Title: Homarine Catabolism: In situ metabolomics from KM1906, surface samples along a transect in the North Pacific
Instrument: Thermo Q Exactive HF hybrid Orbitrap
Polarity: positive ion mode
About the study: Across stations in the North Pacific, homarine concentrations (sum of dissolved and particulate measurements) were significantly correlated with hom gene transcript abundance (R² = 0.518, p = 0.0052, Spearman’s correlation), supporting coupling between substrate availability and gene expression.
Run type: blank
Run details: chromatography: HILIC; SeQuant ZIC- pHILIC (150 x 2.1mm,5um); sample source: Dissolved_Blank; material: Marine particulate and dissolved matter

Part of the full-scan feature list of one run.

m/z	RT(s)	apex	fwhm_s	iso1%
211.097	611	1.5e4	10	-
115.051	611	1.5e4	9	-
122.060	611	1.5e4	18	-
119.045	612	2.8e4	15	-
137.057	612	1.7e4	9	-
111.067	613	3.8e4	71	-
70.041	613	1.9e4	9	-
73.040	613	1.6e4	10	-
460.855	613	1.5e4	31	-
141.955	614	3.5e4	30	-
136.062	614	1.8e4	55	-
107.061	614	1.8e4	32	-
278.995	614	1.8e4	19	-
97.051	614	1.6e4	12	-
146.093	614	1.5e4	14	-
106.066	616	1.7e4	49	-
366.109	618	1.5e4	31	-
158.097	618	1.5e4	13	-
343.154	618	1.5e4	6	-
180.102	618	1.5e4	7	-
186.197	618	1.5e4	34	-
90.056	619	5.2e4	19	-
288.290	619	1.6e4	17	-
274.894	620	2.1e4	59	-
106.053	621	1.6e4	39	-
105.070	621	1.6e4	13	-
136.112	621	1.6e4	14	-
196.976	622	2.6e4	75	-
166.975	622	1.7e4	8	-
147.040	623	2.4e4	15	-
134.081	623	1.9e4	28	-
294.877	623	1.7e4	44	-
222.950	623	1.6e4	31	-
318.896	623	1.6e4	15	-
360.324	623	1.4e4	11	-
97.017	623	7.6e4	104	-
120.066	623	5.2e4	23	-
381.298	623	1.8e4	58	-
300.977	623	1.7e4	52	-
227.288	623	1.7e4	24	-
240.065	624	2.2e4	13	-
369.135	624	1.8e4	42	-
416.862	624	1.5e4	7	-
245.021	626	4.6e4	14	-
141.066	626	1.8e4	27	-
157.170	626	1.7e4	24	-
73.040	626	1.6e4	6	-
161.129	626	1.4e4	43	-
267.002	627	4.9e4	14	-
354.940	627	1.9e4	42	-
392.961	627	1.6e4	34	-
380.859	627	1.5e4	30	-
87.064	627	1.5e4	19	-
223.038	628	3.7e4	14	-
173.129	628	2.3e4	19	-
115.051	629	1.8e4	40	-
153.077	629	1.8e4	22	-
340.349	629	1.7e4	22	-
189.123	630	2.3e4	22	-
153.128	631	1.5e4	37	-
209.154	631	1.4e4	21	-
335.978	632	4.7e4	189	-
117.103	632	1.6e4	22	-
447.347	632	1.5e4	10	-
107.967	633	3.6e4	193	-
188.128	633	1.6e4	14	-
166.975	633	1.6e4	16	-
136.950	633	1.6e4	34	-
316.189	634	4.3e4	183	-
398.913	634	2.2e4	27	-
318.896	634	1.7e4	16	-
476.891	634	1.6e4	25	-
171.102	634	1.6e4	33	-
106.972	634	1.6e4	10	-
164.982	634	1.6e4	53	-
356.280	634	1.5e4	21	-
146.093	634	1.5e4	15	-
253.946	634	1.5e4	34	-
116.053	634	1.4e4	24	-
162.985	635	2.5e4	164	-
417.847	635	1.7e4	43	-
102.055	635	1.6e4	25	-
284.295	635	1.4e4	37	-
139.075	635	1.4e4	48	-
244.264	635	1.4e4	7	-
227.201	636	1.4e4	35	-
180.102	638	1.5e4	11	-
124.040	639	2.5e4	19	-
384.403	639	2.1e4	21	-
322.867	639	2.0e4	41	-
422.870	639	1.9e4	35	-
183.102	639	1.5e4	27	-
289.249	639	1.5e4	11	-
101.108	640	4.3e4	127	-
210.930	640	1.6e4	9	-
136.076	640	1.6e4	19	-
436.343	640	1.4e4	11	-
105.070	640	1.5e4	12	-
385.099	641	1.9e4	13	-
234.134	641	1.8e4	15	-
252.144	642	3.6e4	27	-
529.928	642	2.3e4	13	-
147.074	642	2.3e4	19	-
124.042	642	1.7e4	8	-
160.181	642	1.6e4	9	-
109.065	642	1.5e4	22	-
185.154	642	1.5e4	33	-
185.117	642	1.5e4	19	-
215.038	643	4.1e4	16	-
171.074	643	4.0e4	16	-
129.041	643	3.0e4	19	-
279.976	643	2.6e4	17	-
369.958	643	1.8e4	20	-
250.046	643	1.8e4	8	-
368.098	643	1.7e4	31	-
174.113	643	1.6e4	14	-
230.175	643	1.5e4	22	-
214.004	644	5.7e4	18	-
158.081	644	1.7e4	65	-
154.025	644	1.6e4	15	-
102.034	644	1.4e4	8	-
132.043	645	4.4e4	14	-
140.082	645	2.1e4	51	-
325.033	645	1.9e4	13	-
249.013	645	1.9e4	15	-
366.109	645	1.8e4	13	-
122.060	645	1.5e4	15	-
193.056	646	2.5e4	16	-
131.082	646	2.3e4	21	-
189.985	646	2.0e4	15	-
303.051	647	1.4e4	8	-
157.170	648	2.1e4	16	-
106.972	648	1.5e4	7	-
158.071	649	3.0e4	14	-
288.060	649	2.3e4	9	-
131.051	649	1.9e4	16	-
130.123	649	1.5e4	20	-
112.072	650	5.6e4	19	-
114.067	650	2.2e4	138	-
204.123	650	1.7e4	20	-
607.905	650	1.6e4	12	-
266.181	650	1.5e4	17	-
360.181	651	1.8e4	65	-
94.042	652	4.1e4	14	-
201.038	652	3.3e4	21	-
176.007	652	2.4e4	16	-
174.994	652	2.4e4	101	-
274.932	652	2.0e4	36	-
155.118	652	1.7e4	49	-
198.149	652	1.7e4	103	-
84.058	653	4.6e4	29	-
343.055	653	4.5e4	19	-
95.079	653	1.7e4	15	-
354.940	653	1.7e4	18	-
340.349	653	1.6e4	11	-
110.072	654	5.4e4	84	-
222.113	654	1.7e4	14	-
479.865	655	2.1e4	70	-
278.012	655	1.5e4	11	-
171.051	655	5.9e4	19	-
130.134	655	1.4e4	57	-
332.985	656	3.6e4	17	-
213.074	656	3.3e4	14	-
346.013	656	1.5e4	7	-
145.097	656	1.5e4	7	-
212.040	657	4.0e4	16	-
243.002	657	2.8e4	16	-
134.019	657	2.2e4	17	-
422.870	657	2.1e4	31	-
254.100	657	1.8e4	18	-
276.978	657	1.7e4	13	-
384.359	657	1.5e4	11	-
134.101	658	4.6e4	18	-
256.166	658	1.9e4	70	-
202.144	658	1.5e4	29	-
227.290	660	1.9e4	38	-
220.925	660	1.8e4	76	-
177.030	661	4.8e4	18	-
129.066	661	2.2e4	66	-
249.185	661	1.7e4	13	-
89.035	661	1.6e4	32	-
140.143	661	1.5e4	43	-
132.077	662	4.5e4	65	-
456.884	662	2.2e4	58	-
124.051	662	1.9e4	57	-
343.154	662	1.6e4	20	-
126.092	662	1.5e4	27	-
416.373	662	1.4e4	9	-
477.869	663	2.4e4	91	-
480.863	663	1.9e4	18	-
210.197	663	1.8e4	12	-
151.097	663	1.7e4	28	-
151.062	664	6.5e4	8	-
473.897	664	2.3e4	46	-
381.298	664	1.8e4	100	-
102.034	664	1.7e4	12	-
105.070	664	1.5e4	23	-
170.154	664	1.5e4	19	-
360.324	665	1.8e4	87	-
218.045	665	1.8e4	17	-
556.843	666	3.2e4	57	-
119.045	666	1.7e4	17	-
129.091	666	1.4e4	13	-
574.853	667	2.2e4	36	-
136.950	667	2.0e4	36	-
160.181	667	1.5e4	20	-
186.197	668	1.8e4	7	-
151.062	669	7.4e4	9	-
107.061	669	1.7e4	20	-
109.065	669	1.6e4	23	-
200.201	669	1.4e4	8	-
219.936	670	1.7e4	71	-
318.896	671	1.9e4	35	-
380.859	672	2.5e4	25	-
238.986	672	2.3e4	34	-
476.891	672	2.3e4	21	-
322.867	672	2.1e4	30	-
102.067	672	1.6e4	26	-
476.815	672	1.5e4	13	-
299.943	672	1.4e4	24	-
382.877	672	5.3e4	85	27
378.863	673	5.3e4	40	-
353.906	673	3.8e4	26	-
475.894	673	2.6e4	26	-
194.045	673	2.1e4	7	-
357.099	673	1.7e4	48	-
498.796	673	1.7e4	19	-
352.909	674	4.0e4	36	-
210.998	674	3.9e4	15	-
186.185	674	2.2e4	63	-
140.126	674	1.7e4	35	-
378.905	674	1.6e4	10	-
200.968	674	1.5e4	12	-
274.910	674	1.5e4	17	-
319.930	675	1.6e4	68	-
399.891	677	4.9e4	89	-
366.109	677	2.9e4	33	-
252.046	677	1.6e4	26	-
139.027	678	5.9e4	47	-
416.847	678	5.8e4	25	28
338.870	678	5.3e4	93	-
438.829	678	5.0e4	22	-
147.077	678	2.2e4	60	-
274.932	678	1.9e4	22	-
398.913	678	1.9e4	29	-
268.893	678	1.9e4	29	-
89.060	678	1.7e4	4	-
147.080	678	1.5e4	16	-
212.165	678	1.4e4	18	-
392.960	679	2.0e4	31	-
106.972	679	1.8e4	32	-
124.040	679	1.6e4	24	-
234.134	679	1.6e4	45	-
130.050	679	1.5e4	11	-
314.886	679	1.4e4	18	-
217.004	680	1.7e4	26	-
133.061	681	3.1e4	20	-
195.088	681	1.8e4	25	-
288.290	681	1.7e4	60	-
356.280	681	1.5e4	50	-
202.180	681	1.5e4	14	-
97.040	682	7.7e4	17	-
120.056	682	5.7e4	15	-
69.045	682	5.0e4	21	-
113.046	682	3.7e4	13	-
107.061	682	3.1e4	20	-
155.043	682	3.0e4	22	-
277.098	682	3.0e4	57	-
97.051	682	2.9e4	20	-
108.045	682	2.6e4	14	-
106.066	682	2.2e4	27	-
124.051	682	2.2e4	44	-
99.067	682	2.1e4	54	-
253.946	682	1.8e4	33	-
73.085	682	1.7e4	7	-
158.097	682	1.6e4	11	-
108.056	682	1.6e4	7	-
284.295	682	1.6e4	15	-
123.055	683	3.9e4	9	-
84.056	683	3.7e4	22	-
161.009	683	2.9e4	40	-
211.097	683	2.5e4	22	-
120.081	683	2.3e4	16	-
73.040	683	2.2e4	10	-
70.041	683	2.1e4	18	-
120.066	683	2.1e4	28	-
188.128	683	1.9e4	63	-
84.045	683	1.8e4	52	-
153.077	683	1.8e4	28	-
84.081	683	1.7e4	15	-
143.011	683	1.5e4	25	-
111.117	683	1.5e4	17	-
60.058	684	6.2e4	110	-
77.039	684	2.5e4	27	-
227.290	684	1.9e4	6	-
136.062	684	1.9e4	10	-
324.217	684	1.6e4	7	-
161.129	685	2.5e4	92	-
412.994	685	2.2e4	19	-
124.042	685	1.9e4	20	-
369.135	685	1.7e4	36	-
100.040	685	1.6e4	51	-
146.092	686	7.4e4	18	-
419.001	686	6.6e4	18	-
115.087	686	2.4e4	66	-
246.099	686	1.9e4	23	-
314.147	686	1.9e4	92	-
183.102	686	1.8e4	40	-
374.853	686	1.5e4	27	-
452.978	686	1.5e4	13	-
374.041	687	3.3e4	17	-
77.039	687	2.9e4	55	-
433.032	687	2.4e4	15	-
164.107	687	1.4e4	13	-
648.963	688	2.8e4	17	-
570.985	688	2.5e4	20	-
141.114	688	5.2e4	261	-
727.087	688	3.7e4	10	-
382.130	688	3.1e4	68	-
556.989	688	3.0e4	20	-
749.067	688	2.7e4	10	-
360.150	688	2.5e4	56	-
765.071	688	2.5e4	10	-
416.051	688	2.4e4	16	-
496.979	688	2.3e4	16	-
612.984	688	1.8e4	6	-
415.018	688	1.7e4	9	-
185.154	688	1.5e4	22	-
530.993	689	5.7e4	16	29
705.105	689	3.5e4	12	-
128.107	689	2.0e4	94	-
227.287	689	1.9e4	7	-
452.018	689	1.8e4	10	-
136.112	689	1.8e4	49	-
164.981	689	1.7e4	19	-
509.011	690	7.2e4	18	27
634.967	690	3.6e4	19	-
144.081	690	2.1e4	21	-
72.045	690	2.1e4	71	-
712.943	690	1.6e4	9	-
101.079	690	1.5e4	11	-
60.058	691	7.2e4	10	-
656.948	691	1.8e4	19	-
171.102	691	1.8e4	79	-
73.085	692	1.8e4	10	-
136.076	693	2.3e4	46	-
391.012	693	2.1e4	10	-
145.097	693	1.4e4	8	-
109.065	694	1.6e4	14	-
358.201	694	1.6e4	59	-
272.143	694	1.6e4	20	-
249.185	694	1.5e4	14	-
208.170	694	1.5e4	15	-
68.050	695	1.6e4	23	-
71.050	695	1.5e4	25	-
329.280	696	1.9e4	15	-
278.995	697	2.5e4	82	-
252.046	698	1.6e4	10	-
151.097	699	1.5e4	23	-
185.117	700	1.6e4	14	-
374.853	701	1.8e4	43	-
256.166	701	1.5e4	9	-
140.082	702	2.7e4	53	-
318.896	702	2.0e4	16	-
208.935	702	1.6e4	27	-
195.088	702	1.7e4	83	-
301.885	702	1.6e4	47	-
174.113	702	1.6e4	18	-
436.342	702	1.5e4	7	-
166.065	703	2.0e4	73	-
124.041	703	1.7e4	8	-
234.134	704	2.1e4	52	-
150.014	705	4.3e4	19	-
109.076	705	2.4e4	64	-
140.037	705	2.0e4	137	-
113.060	705	1.7e4	101	-
80.949	705	1.6e4	34	-
357.880	706	2.9e4	52	-
396.395	706	2.0e4	184	-
279.903	707	3.8e4	50	-
304.900	707	2.3e4	15	-
460.855	707	1.7e4	13	-
115.051	707	1.6e4	113	-
128.082	707	1.6e4	96	-
272.143	707	1.5e4	30	-
170.154	707	1.5e4	14	-
384.359	707	1.5e4	8	-
196.040	707	1.4e4	14	-
211.097	708	1.6e4	37	-
334.090	709	1.7e4	13	-
195.138	709	1.5e4	21	-
252.144	709	1.5e4	17	-
120.003	710	4.7e4	15	-
402.885	710	3.1e4	47	-
375.887	710	2.7e4	81	-
300.977	710	2.5e4	85	-
452.881	710	2.0e4	53	-
476.891	710	1.8e4	43	-
143.011	710	1.6e4	44	-
158.118	710	1.5e4	5	-
